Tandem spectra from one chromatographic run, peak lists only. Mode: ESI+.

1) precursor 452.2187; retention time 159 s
peaks = [(393.2098,59),(394.2130,11),(395.2116,3),(452.2191,100)]

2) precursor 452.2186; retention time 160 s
peaks = [(393.2089,56),(394.2139,11),(395.2188,3),(452.2180,100)]

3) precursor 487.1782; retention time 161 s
peaks = [(89.0605,3),(99.0423,3),(162.0177,2),(166.0098,3),(187.1157,3),(189.0305,3),(193.0978,3),(215.0892,2),(222.1078,2),(239.0897,4),(261.0581,3),(263.0692,2),(271.1058,2),(329.1741,3),(345.8643,3),(347.1182,3),(352.1766,3),(355.1735,3),(358.1458,2),(358.1906,3),(389.1824,3),(409.1543,2),(416.1583,2),(424.0677,2),(429.1711,26),(430.1823,7),(443.2023,4),(446.2401,2),(455.2206,2),(467.1700,4),(472.2871,3),(480.6754,3),(484.2296,2),(484.2724,8),(485.2199,5),(487.1772,100)]

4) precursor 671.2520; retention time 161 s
peaks = [(131.0702,8),(131.0880,8),(157.0771,7),(201.0974,7),(221.1053,14),(227.1193,9),(239.0870,7),(244.1814,6),(271.1430,7),(289.0499,9),(291.0879,8),(310.0987,8),(317.1771,9),(337.0539,8),(346.1448,9),(376.1989,8),(383.0926,7),(389.2321,8),(408.1046,8),(416.9233,7),(443.0963,7),(453.1734,8),(497.1056,7),(499.7292,12),(527.2077,7),(537.2920,9),(551.3113,25),(570.3270,10),(616.0907,7),(656.3273,7),(658.3170,13),(660.3344,9),(668.2394,11),(668.3703,10),(669.1633,11),(671.2513,100)]

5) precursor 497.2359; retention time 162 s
peaks = [(155.0491,1),(204.0727,1),(211.1801,1),(220.0507,1),(223.0257,1),(226.9938,1),(227.1135,1),(229.1531,1),(239.0654,1),(261.1183,1),(273.0993,1),(284.0580,1),(285.1659,1),(293.1166,1),(295.1093,1),(305.0803,1),(314.1201,1),(324.1640,1),(347.1751,1),(350.1877,1),(356.2330,1),(359.0869,1),(371.1071,1),(372.1197,1),(375.1689,1),(386.1809,1),(405.0937,1),(439.1111,1),(449.9799,1),(450.1215,1),(458.8789,1),(477.2951,1),(482.2426,1),(495.2010,1),(495.2481,3),(497.2366,100)]

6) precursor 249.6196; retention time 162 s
peaks = [(89.0602,6),(126.0474,5),(139.0512,10),(145.0184,18),(152.0566,10),(161.0653,52),(163.0271,34),(174.0743,4),(181.0382,13),(183.0787,38),(184.0755,7),(189.0418,33),(196.0865,13),(197.0907,5),(205.0330,7),(205.0905,46),(207.0548,49),(215.0618,7),(218.0990,6),(221.0734,7),(225.0642,16),(227.1041,100),(233.0694,19),(234.0735,5)]

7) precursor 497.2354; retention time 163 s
peaks = [(437.2327,9),(438.2379,2),(495.2416,62),(497.2359,100)]

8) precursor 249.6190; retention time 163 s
peaks = [(89.0579,6),(124.9882,4),(139.0520,10),(145.0188,17),(152.0579,4),(161.0107,4),(161.0656,40),(163.0285,27),(174.0711,8),(181.0397,15),(183.0799,19),(189.0437,35),(190.0445,4),(196.0903,12),(205.0899,26),(207.0549,45),(208.0574,9),(225.0663,10),(227.1041,100),(233.0680,21)]

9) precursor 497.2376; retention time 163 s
peaks = [(437.2357,13),(438.2394,3),(495.2413,100),(497.2383,12)]

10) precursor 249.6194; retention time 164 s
peaks = [(89.0588,3),(139.0523,11),(143.0016,3),(145.0174,27),(148.0580,8),(152.0609,5),(161.0671,31),(163.0279,27),(174.0731,5),(175.0882,3),(177.0453,4),(177.1295,4),(181.0396,11),(183.0797,19),(189.0197,3),(189.0435,17),(193.0690,5),(196.0863,7),(205.0928,42),(207.0544,62),(207.0828,5),(218.1015,10),(219.0845,4),(227.1035,100),(228.1062,6),(233.0694,26),(234.0738,7)]

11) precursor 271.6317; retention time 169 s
peaks = [(89.0598,10),(139.0582,5),(145.0170,18),(160.0678,4),(161.0658,32),(163.0292,17),(174.0761,8),(181.0406,9),(182.0688,4),(183.0793,22),(189.0442,22),(196.0863,11),(205.0923,22),(207.0529,37),(218.0992,15),(219.0886,4),(225.0639,9),(227.1042,36),(233.0697,42),(234.0732,5),(249.1180,100),(250.1181,4),(251.0800,57),(252.0771,4),(253.0854,4)]

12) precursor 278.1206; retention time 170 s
peaks = [(87.1030,6),(113.0337,6),(120.0786,7),(139.0512,9),(145.0179,5),(146.0366,6),(147.0139,5),(147.0395,6),(152.0573,7),(155.0474,10),(159.0506,15),(160.0519,8),(161.0658,18),(163.0315,7),(168.0541,9),(174.0721,16),(181.0654,4),(182.0581,8),(183.0779,17),(189.0434,6),(195.0535,4),(196.0870,12),(203.0711,3),(204.0748,4),(205.0931,6),(207.0528,9),(225.0889,7),(227.1090,16),(233.0685,8),(234.0692,4),(234.0993,5),(247.0953,5),(249.0354,4),(251.0783,7),(265.0585,5),(278.1216,100)]

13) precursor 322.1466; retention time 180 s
peaks = [(113.0383,4),(131.0482,3),(135.0548,3),(145.0225,5),(146.0429,8),(147.0187,3),(147.0382,7),(148.0422,3),(155.0484,4),(160.0461,3),(168.0561,12),(174.0809,4),(177.0514,7),(181.0615,9),(183.0791,7),(203.0797,11),(204.0734,3),(205.0225,3),(205.0920,9),(207.0516,4),(218.0945,3),(221.0685,7),(225.0924,5),(228.0677,4),(233.0667,3),(235.0901,4),(240.1132,3),(245.1426,3),(249.1198,6),(251.0835,5),(263.1256,3),(265.0950,3),(277.0950,4),(277.1460,4),(302.1366,3),(322.1482,100)]

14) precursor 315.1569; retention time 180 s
peaks = [(89.0581,2),(133.0846,4),(139.0535,2),(140.0296,1),(144.0772,3),(149.0607,2),(163.0271,2),(174.0748,2),(175.0651,1),(175.0913,1),(177.1097,3),(181.0406,2),(183.0763,2),(184.0847,1),(189.0422,7),(191.0712,1),(196.0896,3),(205.0944,2),(207.0518,3),(218.0987,2),(227.1035,4),(232.1317,1),(233.0706,3),(249.1135,2),(251.0794,5),(263.0019,1),(264.2040,1),(265.1652,2),(271.1310,5),(277.1017,3),(278.0926,1),(293.1421,11),(294.1393,2),(303.1091,2),(313.1629,1),(315.1577,100)]

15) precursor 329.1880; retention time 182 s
peaks = [(87.0438,4),(89.0599,100),(90.0641,12),(103.0391,4),(124.0820,3),(131.0674,3),(133.0852,58),(134.0910,8),(144.0775,44),(146.0397,5),(149.0366,2),(155.0441,3),(166.0907,34),(168.0540,8),(173.0758,2),(175.0968,3),(177.0417,2),(177.1126,24),(178.1136,2),(181.0657,3),(188.1041,17),(203.0740,6),(210.1162,4),(217.1024,3),(221.1395,11),(225.0841,4),(232.1303,3),(259.1148,2),(265.1678,4),(283.1697,3),(329.1910,7)]

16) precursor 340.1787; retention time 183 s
peaks = [(89.0608,2),(133.0865,2),(144.0751,2),(166.0876,1),(177.1153,1),(188.1041,1),(189.1028,1),(193.0666,1),(221.1381,1),(337.1732,1),(337.6742,2),(338.1720,5),(338.6734,1),(340.1789,100)]

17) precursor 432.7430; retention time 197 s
peaks = [(87.0433,23),(89.0604,100),(103.0406,71),(103.0765,19),(133.0873,64),(147.0610,28),(155.1012,42),(161.0443,15),(166.0908,39),(169.0550,16),(177.1109,49),(181.0688,15),(188.1053,49),(195.0643,17),(195.0905,29),(197.0969,17),(210.1163,32),(211.1217,19),(217.1084,15),(221.1387,24),(232.1318,46),(254.1407,19),(261.1231,16),(263.1244,15),(273.1532,15),(283.1457,21),(309.1958,15),(343.1736,15),(379.1760,15),(394.7292,15),(421.7729,23),(424.2279,41),(424.7344,51),(425.2378,28)]

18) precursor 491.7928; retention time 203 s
peaks = [(80.0541,5),(87.0450,6),(89.0599,100),(133.0849,67),(134.0904,10),(144.0776,26),(166.0906,31),(177.1109,74),(178.1169,5),(188.1033,30),(199.1291,7),(207.0535,5),(210.1170,25),(221.1394,17),(232.1274,19),(233.0726,5),(254.1456,16),(276.1570,9),(349.1880,5),(398.2525,5),(462.7603,5),(472.2899,12),(472.7860,8),(480.8081,17),(481.3018,17),(483.2774,49),(483.7845,40),(484.2841,7),(489.3148,9)]

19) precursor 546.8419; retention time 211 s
peaks = [(80.0540,9),(87.0430,17),(89.0604,100),(102.0674,8),(117.0932,8),(124.0823,6),(131.0685,5),(133.0855,78),(134.0899,9),(144.0778,22),(155.0997,5),(166.0901,21),(175.0962,6),(177.1128,59),(178.1161,5),(188.1028,20),(199.1266,13),(210.1178,18),(221.1393,40),(232.1291,10),(243.1524,12),(254.1433,13),(265.1635,15),(276.1542,10),(283.1711,5),(295.6884,6),(298.1685,4),(538.3250,7),(538.8251,4),(545.2878,39),(546.8436,7)]

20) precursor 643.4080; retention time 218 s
peaks = [(89.0602,83),(102.0697,6),(124.0793,7),(133.0855,100),(134.0871,5),(144.0791,8),(166.0895,9),(177.1119,30),(178.1157,5),(188.1048,10),(210.1198,7),(221.1374,14),(232.1313,6),(276.1633,5),(277.0974,8),(295.6920,8),(339.7170,6),(371.2331,7),(474.2729,5),(551.2994,5),(626.3755,6),(626.8828,5),(634.8951,35),(635.2831,5),(635.3961,45),(635.9011,9),(637.3674,37),(637.8759,21),(643.4106,48)]

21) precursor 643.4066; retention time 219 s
peaks = [(80.0559,7),(87.0451,20),(89.0605,95),(90.0627,6),(103.0376,8),(113.0591,7),(124.0823,8),(131.0717,16),(133.0866,100),(134.0909,9),(144.0794,20),(151.0696,7),(166.0906,19),(175.0947,10),(177.1152,35),(178.1160,12),(188.1000,16),(221.1388,18),(232.1288,11),(254.1420,6),(276.1574,8),(297.1536,8),(298.1646,14),(361.7363,10),(626.8852,10),(634.8994,35),(635.3942,34),(635.8915,10),(636.3989,7),(637.3777,54),(637.8804,27),(638.3774,14),(643.4097,43)]

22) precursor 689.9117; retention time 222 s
peaks = [(80.0563,10),(87.0425,15),(89.0590,64),(102.0697,10),(113.0625,11),(124.0803,14),(131.0712,14),(133.0867,100),(144.0763,41),(161.1210,6),(166.0924,11),(177.1130,64),(188.1044,6),(195.1186,6),(199.1230,10),(221.1342,15),(243.1491,6),(265.1353,6),(265.1631,9),(277.0932,7),(311.2045,6),(317.6961,7),(376.1994,7),(434.7280,6),(655.3530,8),(678.9277,27),(679.4290,31),(679.9268,6),(681.3990,30),(681.8932,22),(682.4132,7),(687.4337,47),(687.7986,6),(687.9297,16),(689.9088,99)]

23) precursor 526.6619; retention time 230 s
peaks = [(80.0551,9),(87.0434,25),(89.0606,99),(102.0683,16),(103.0388,18),(117.0898,8),(124.0804,23),(131.0731,9),(133.0854,100),(134.0898,5),(146.0948,13),(147.0643,9),(155.0984,18),(166.0941,31),(168.1062,7),(177.1131,77),(188.1053,9),(199.0957,6),(199.1285,23),(210.1200,14),(215.1293,8),(221.1355,11),(232.1282,12),(237.1109,5),(243.1503,16),(244.1616,7),(265.1570,8),(271.1408,6),(283.1722,11),(293.2076,5),(347.0995,5),(397.2466,5),(469.1529,5),(518.9775,6),(523.3223,6),(524.0626,7)]

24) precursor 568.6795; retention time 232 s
peaks = [(80.0560,9),(87.0450,15),(89.0604,100),(91.0742,7),(102.0671,9),(124.0794,6),(133.0853,90),(134.0846,9),(144.0761,12),(155.1015,10),(166.0909,24),(168.1063,11),(177.1123,53),(178.1155,14),(188.1056,24),(199.1245,14),(210.1197,15),(221.1401,16),(232.1309,18),(254.1416,14),(265.1558,8),(320.1756,8),(331.1770,7),(387.2514,7),(441.2722,5),(548.3054,6),(551.3036,8),(561.3549,7),(563.0108,11),(563.3400,13),(565.3118,6),(565.3703,6),(566.3687,11)]

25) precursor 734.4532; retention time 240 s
peaks = [(87.0473,11),(125.0996,8),(133.0854,39),(173.1307,8),(175.0961,13),(177.1128,16),(178.1136,13),(197.1157,9),(215.1260,88),(221.1404,8),(231.1133,8),(239.1594,9),(245.9365,9),(259.1555,29),(264.9909,8),(303.1787,13),(304.1767,9),(317.1583,9),(329.1726,12),(329.1991,13),(341.1853,11),(345.2001,8),(347.2065,16),(351.1283,9),(360.7265,13),(369.2130,9),(435.2466,9),(537.3246,8),(542.2520,8),(568.3426,8),(595.3260,9),(597.2910,14),(623.8151,9),(699.4219,15),(710.4084,8),(734.4489,100)]

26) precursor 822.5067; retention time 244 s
peaks = [(95.0524,12),(133.0869,31),(136.0943,9),(145.0610,9),(177.1137,13),(197.1202,14),(215.1276,63),(243.2067,8),(259.1544,10),(273.1516,9),(291.1783,11),(303.1795,24),(324.1064,8),(351.2271,11),(369.2435,10),(387.2514,10),(388.2611,12),(402.2285,9),(405.2620,25),(412.1651,9),(413.9996,10),(419.7593,11),(422.2728,9),(427.2468,9),(435.0568,9),(476.6842,14),(500.6860,8),(504.3095,10),(613.0499,9),(627.1733,8),(668.8844,8),(685.3994,11),(718.9255,14),(723.4335,11),(761.5178,10),(822.5011,100)]

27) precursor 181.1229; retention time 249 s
peaks = [(107.0814,10),(113.9650,8),(121.0715,11),(139.0747,8),(156.9830,10),(157.8284,6),(163.1125,15),(181.1208,100)]

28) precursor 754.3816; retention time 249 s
peaks = [(131.9583,15),(169.1061,10),(190.1188,12),(191.0857,13),(213.1459,11),(221.1396,13),(233.0697,11),(268.1287,16),(273.1600,13),(283.1463,14),(301.1541,28),(325.1575,13),(343.1305,13),(343.1658,58),(344.1679,25),(353.2295,39),(370.1721,15),(385.0593,16),(393.2135,11),(461.2298,13),(467.2472,13),(467.9517,11),(477.1709,14),(487.2122,11),(506.2149,11),(547.8903,12),(576.1517,11),(591.3129,13),(660.9521,12),(674.3134,12),(710.3812,22),(751.0527,11),(751.4906,11),(752.3184,11),(752.4106,13),(754.3847,100)]

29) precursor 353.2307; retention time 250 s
peaks = [(105.0687,3),(107.0877,3),(109.0981,6),(111.0770,4),(120.0918,3),(121.1018,3),(124.0759,3),(127.0709,4),(135.1192,3),(145.1002,3),(147.1130,3),(149.0717,3),(159.1131,5),(161.1314,5),(163.1062,3),(168.0894,3),(173.0909,3),(183.1165,3),(188.0745,3),(195.1250,4),(213.1645,5),(235.1344,7),(243.0877,3),(245.1167,4),(252.0990,3),(261.1794,4),(278.7942,3),(293.1379,3),(295.1467,4),(305.1231,3),(319.2472,5),(326.1595,3),(337.2375,5),(343.1770,4),(351.2058,6),(353.2291,100)]

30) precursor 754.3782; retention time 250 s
peaks = [(80.0550,8),(124.0780,13),(148.0768,12),(149.0941,9),(166.0882,15),(176.0386,12),(213.1530,9),(234.1665,9),(240.8097,8),(268.1377,34),(273.1618,27),(283.1627,10),(283.1917,8),(291.1768,12),(301.1545,24),(343.1618,50),(344.1686,33),(353.2328,14),(354.2378,9),(357.1722,10),(359.1973,8),(370.1798,13),(391.2424,10),(393.2126,8),(427.1921,8),(428.2621,9),(467.2345,9),(469.2621,10),(506.2177,9),(514.2773,9),(523.2448,10),(596.2738,8),(671.2880,13),(739.3198,9),(751.4255,8),(754.3800,100)]

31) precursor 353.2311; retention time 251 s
peaks = [(81.0337,3),(81.0706,7),(122.0993,5),(140.1092,5),(143.1077,8),(145.1049,9),(153.0026,4),(163.0859,5),(163.1439,4),(171.1191,5),(173.0937,4),(185.1385,6),(187.1441,4),(189.1223,6),(197.1345,4),(207.1464,5),(227.0771,5),(228.1814,3),(229.0838,5),(247.1648,3),(247.9339,3),(251.0986,3),(261.1890,3),(265.0687,5),(267.1724,4),(278.1699,5),(287.0849,4),(287.1940,4),(293.1406,4),(295.2286,5),(298.1132,4),(299.2353,4),(333.2094,3),(351.1516,7),(351.1828,6),(353.2294,100)]

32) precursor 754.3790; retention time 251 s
peaks = [(166.0881,10),(213.1530,12),(235.1467,8),(266.1415,9),(270.1422,11),(274.1534,13),(275.1398,10),(280.1377,10),(287.1327,11),(301.1474,13),(316.6631,10),(327.1111,9),(343.1656,68),(349.2199,11),(353.2290,65),(357.1591,13),(373.0803,9),(395.2257,12),(398.1812,10),(433.2041,9),(445.1784,9),(463.2422,16),(466.2222,9),(467.2362,11),(468.1444,9),(482.2192,9),(486.1979,12),(488.2396,10),(506.2394,10),(513.2324,10),(524.7355,9),(619.3565,11),(670.3913,11),(693.3635,9),(699.8700,9),(754.3824,100)]

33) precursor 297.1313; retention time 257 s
peaks = [(95.0844,16),(98.9720,7),(124.0775,5),(130.9575,9),(149.0197,4),(177.0909,6),(177.1215,5),(189.0237,5),(215.1298,13),(237.1207,8),(241.1978,7),(257.1589,5),(257.2481,6),(279.2331,6),(295.1488,18),(297.1281,100)]

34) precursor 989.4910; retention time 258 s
peaks = [(171.1145,4),(173.0977,6),(185.0940,3),(201.1257,4),(237.1261,3),(241.1260,4),(245.1203,4),(248.1260,4),(251.1456,4),(257.1192,4),(266.1154,3),(275.1044,3),(281.1943,4),(315.1724,4),(323.1646,3),(333.1820,3),(337.1693,3),(351.1951,9),(393.2011,4),(397.2009,9),(415.2142,4),(421.1974,4),(422.2014,3),(439.2178,13),(455.3047,3),(458.2263,4),(469.3019,5),(470.2914,10),(498.9644,3),(499.2279,5),(517.1305,3),(517.1954,5),(517.2437,100),(518.2454,31),(519.2531,5),(539.2208,3)]

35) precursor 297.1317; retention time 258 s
peaks = [(95.0872,37),(116.9771,21),(145.0901,19),(154.1306,14),(195.1102,24),(200.8545,24),(219.1441,14),(235.1293,40),(237.1144,55),(240.1448,18),(257.0930,17),(281.0775,18),(284.0788,27),(295.1541,100)]

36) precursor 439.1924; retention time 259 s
peaks = [(81.0331,5),(95.0869,4),(110.0724,5),(117.0714,4),(124.0695,5),(148.0011,4),(155.1250,6),(159.1121,5),(171.1155,6),(179.1515,7),(181.1238,4),(193.1192,5),(195.1352,6),(199.1337,4),(211.1071,5),(217.1583,5),(227.1252,6),(229.1013,5),(244.0892,4),(247.1560,5),(251.1852,8),(257.1496,8),(301.2418,7),(319.1469,15),(329.1520,5),(358.1701,5),(377.1334,6),(379.1726,31),(381.2094,6),(403.2442,4),(413.7898,6),(423.2083,8),(431.7338,5),(437.1833,10),(437.2348,6),(439.1983,100)]

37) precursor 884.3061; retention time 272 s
peaks = [(134.1059,4),(181.1257,3),(216.7598,2),(229.1999,2),(235.1656,2),(243.2105,2),(247.1654,2),(248.9910,2),(249.1885,3),(263.1902,2),(301.2098,2),(311.2784,2),(312.0731,2),(321.2588,4),(331.0749,2),(339.2749,10),(343.1709,2),(357.2232,3),(357.2794,100),(358.2829,23),(359.2895,3),(374.2045,2),(375.3078,6),(376.2889,6),(412.0592,18),(413.0664,4),(414.0539,3),(469.2812,3),(470.3021,3),(881.5288,6)]

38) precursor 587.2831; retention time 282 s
peaks = [(89.0596,11),(124.0801,9),(155.1004,6),(177.0551,4),(228.1468,5),(233.1566,5),(241.1034,7),(254.1380,8),(255.1496,5),(256.1180,5),(259.2165,5),(269.7139,5),(271.1506,6),(278.1449,6),(299.1410,59),(300.1416,9),(303.1769,6),(310.0728,4),(318.1633,4),(382.1937,5),(391.8704,5),(434.1919,4),(453.1772,5),(465.2066,4),(467.2580,8),(478.5860,4),(527.2552,5),(550.3737,4),(553.7217,4),(564.8157,5),(568.3070,6),(569.7610,6),(584.2444,4),(584.3516,5),(585.2642,4),(587.2880,100)]

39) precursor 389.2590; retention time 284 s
peaks = [(97.0657,16),(109.0659,15),(119.0866,7),(145.1040,7),(147.1173,5),(149.0963,5),(159.1171,4),(161.0945,4),(169.1020,4),(171.1178,6),(175.1133,4),(177.1286,4),(183.1176,4),(187.1152,4),(197.1329,6),(199.1489,5),(201.1271,4),(209.1358,4),(211.1473,7),(213.1633,7),(227.1469,6),(227.1783,4),(241.1607,5),(293.1893,6),(305.2183,4),(311.2003,4),(323.2375,46),(324.2414,9),(333.2216,8),(351.2306,21),(352.2367,6),(369.2434,100),(370.2457,33),(371.2502,7),(387.2535,57),(389.2633,4)]

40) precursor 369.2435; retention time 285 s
peaks = [(81.0705,10),(105.0712,9),(119.0689,9),(128.0697,24),(133.0872,10),(156.0921,9),(161.1406,9),(171.1139,11),(172.1253,14),(173.1346,10),(177.0063,8),(191.1024,9),(197.1333,19),(210.1426,11),(227.1464,19),(229.1747,9),(233.1304,9),(235.1413,14),(237.1662,17),(241.1646,11),(249.1682,10),(267.1281,9),(271.9438,9),(273.1900,12),(273.9565,9),(309.2187,9),(323.2357,82),(324.2368,18),(334.2239,9),(350.2580,12),(351.1514,12),(351.1990,13),(351.2346,40),(367.1675,9),(367.2462,11),(369.2403,100)]

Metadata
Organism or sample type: Homo sapiens
Mass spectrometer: maXis
Study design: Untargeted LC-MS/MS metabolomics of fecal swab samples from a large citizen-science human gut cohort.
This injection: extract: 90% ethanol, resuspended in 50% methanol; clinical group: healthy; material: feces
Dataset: AmericanGut3K dataset
Tags: Fecal
